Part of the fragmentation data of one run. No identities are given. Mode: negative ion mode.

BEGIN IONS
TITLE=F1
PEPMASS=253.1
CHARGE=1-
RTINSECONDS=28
101.0 100
END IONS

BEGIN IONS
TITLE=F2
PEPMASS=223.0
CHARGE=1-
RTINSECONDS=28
126.9 19
138.9 22
140.9 29
141.0 100
END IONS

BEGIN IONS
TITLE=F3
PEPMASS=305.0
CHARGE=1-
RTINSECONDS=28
119.9 7
126.9 27
140.9 13
141.0 100
163.9 7
165.9 13
174.8 4
180.8 6
182.8 5
184.8 6
218.8 4
END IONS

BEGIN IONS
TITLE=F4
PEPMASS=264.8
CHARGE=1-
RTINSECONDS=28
126.9 100
180.8 3
182.8 31
220.8 46
END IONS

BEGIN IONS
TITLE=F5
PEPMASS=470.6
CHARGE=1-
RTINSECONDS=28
136.9 10
141.0 74
163.9 25
165.9 11
170.8 23
172.8 58
174.8 16
178.0 5
180.8 45
182.8 100
184.8 48
184.9 6
209.2 5
216.8 31
218.8 12
230.8 9
276.8 8
END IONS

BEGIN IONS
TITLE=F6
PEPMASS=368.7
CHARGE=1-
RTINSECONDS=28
113.0 5
126.9 55
147.0 7
163.9 8
165.9 13
174.8 7
180.8 11
182.8 100
184.8 46
184.9 8
203.0 6
218.8 5
225.9 6
228.8 13
230.8 53
230.8 5
266.8 6
276.8 7
END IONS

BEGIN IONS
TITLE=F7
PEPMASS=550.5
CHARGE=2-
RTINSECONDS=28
138.9 18
141.0 25
160.9 23
162.9 17
163.9 19
180.8 66
182.8 100
184.8 37
223.0 35
276.8 13
302.9 18
305.0 60
342.7 16
366.7 14
386.6 17
387.0 21
388.6 30
412.7 16
446.6 18
448.6 19
468.6 13
506.6 13
END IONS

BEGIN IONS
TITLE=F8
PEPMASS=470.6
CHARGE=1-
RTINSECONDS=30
119.0 7
126.9 19
136.9 9
141.0 67
162.9 8
163.9 12
170.8 32
172.8 100
174.8 25
180.8 10
182.8 52
184.8 44
214.8 6
216.8 54
218.8 19
220.8 8
221.9 8
223.0 15
226.0 6
228.8 7
230.8 9
276.8 7
END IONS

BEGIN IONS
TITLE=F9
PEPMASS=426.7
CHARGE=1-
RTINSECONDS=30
126.9 10
126.9 60
136.9 13
138.9 9
141.0 21
163.9 18
165.9 7
180.8 100
182.8 93
184.8 63
201.0 12
208.9 18
218.8 24
220.8 10
228.8 13
230.8 9
262.8 9
300.8 11
END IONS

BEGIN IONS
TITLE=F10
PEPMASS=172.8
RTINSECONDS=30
128.9 100
172.8 94
END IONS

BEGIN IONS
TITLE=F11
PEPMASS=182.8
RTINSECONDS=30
165.1 8
182.8 100
END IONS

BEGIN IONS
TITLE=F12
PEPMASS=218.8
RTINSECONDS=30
126.9 32
172.8 2
174.8 100
174.9 2
END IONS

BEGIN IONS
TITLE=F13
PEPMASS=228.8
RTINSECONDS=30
126.9 100
228.8 27
END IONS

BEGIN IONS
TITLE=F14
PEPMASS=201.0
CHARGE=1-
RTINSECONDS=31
126.9 89
157.0 100
END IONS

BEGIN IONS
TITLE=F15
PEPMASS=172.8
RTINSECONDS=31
100.0 4
126.9 10
126.9 6
128.9 100
129.3 6
129.5 3
129.9 6
153.3 13
154.9 3
172.8 46
173.0 6
END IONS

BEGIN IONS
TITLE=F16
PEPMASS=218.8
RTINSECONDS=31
126.9 33
174.8 100
218.8 2
END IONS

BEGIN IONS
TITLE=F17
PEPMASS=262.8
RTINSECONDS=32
126.9 100
218.8 50
220.8 6
END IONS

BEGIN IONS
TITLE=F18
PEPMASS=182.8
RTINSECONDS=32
182.8 100
END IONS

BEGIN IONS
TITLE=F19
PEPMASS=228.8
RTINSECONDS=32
126.9 100
228.8 33
END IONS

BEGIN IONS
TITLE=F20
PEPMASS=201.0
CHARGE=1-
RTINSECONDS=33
157.0 100
END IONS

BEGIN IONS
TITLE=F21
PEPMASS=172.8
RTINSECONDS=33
128.9 84
172.8 100
END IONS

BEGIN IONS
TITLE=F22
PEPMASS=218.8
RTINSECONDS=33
126.9 35
136.9 3
172.8 5
174.8 100
175.8 3
END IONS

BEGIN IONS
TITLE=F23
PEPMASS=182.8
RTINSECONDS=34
134.7 7
182.8 100
END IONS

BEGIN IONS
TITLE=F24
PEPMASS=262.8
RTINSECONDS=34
126.9 100
180.8 2
218.8 56
220.8 6
END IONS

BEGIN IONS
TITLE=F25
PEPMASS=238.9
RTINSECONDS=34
126.9 100
136.9 63
180.8 28
END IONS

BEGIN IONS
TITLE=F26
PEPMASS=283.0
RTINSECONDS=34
113.0 6
126.9 8
157.0 57
180.8 16
182.8 6
201.0 100
202.0 11
END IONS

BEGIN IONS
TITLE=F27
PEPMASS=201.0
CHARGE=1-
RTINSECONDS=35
109.0 12
157.0 100
END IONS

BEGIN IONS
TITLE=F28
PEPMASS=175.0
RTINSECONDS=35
174.8 100
END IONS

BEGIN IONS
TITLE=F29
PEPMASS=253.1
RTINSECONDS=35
136.9 100
END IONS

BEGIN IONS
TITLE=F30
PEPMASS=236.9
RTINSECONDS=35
159.0 100
END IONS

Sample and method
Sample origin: Asparagopsis taxiformis
Instrument: Bruker timsTOF
Study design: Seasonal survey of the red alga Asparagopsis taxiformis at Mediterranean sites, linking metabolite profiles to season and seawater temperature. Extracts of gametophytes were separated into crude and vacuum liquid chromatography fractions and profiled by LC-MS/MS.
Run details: sampling year: 2021; time: Fall; material: gametophyte thalli; month: 10
Dataset: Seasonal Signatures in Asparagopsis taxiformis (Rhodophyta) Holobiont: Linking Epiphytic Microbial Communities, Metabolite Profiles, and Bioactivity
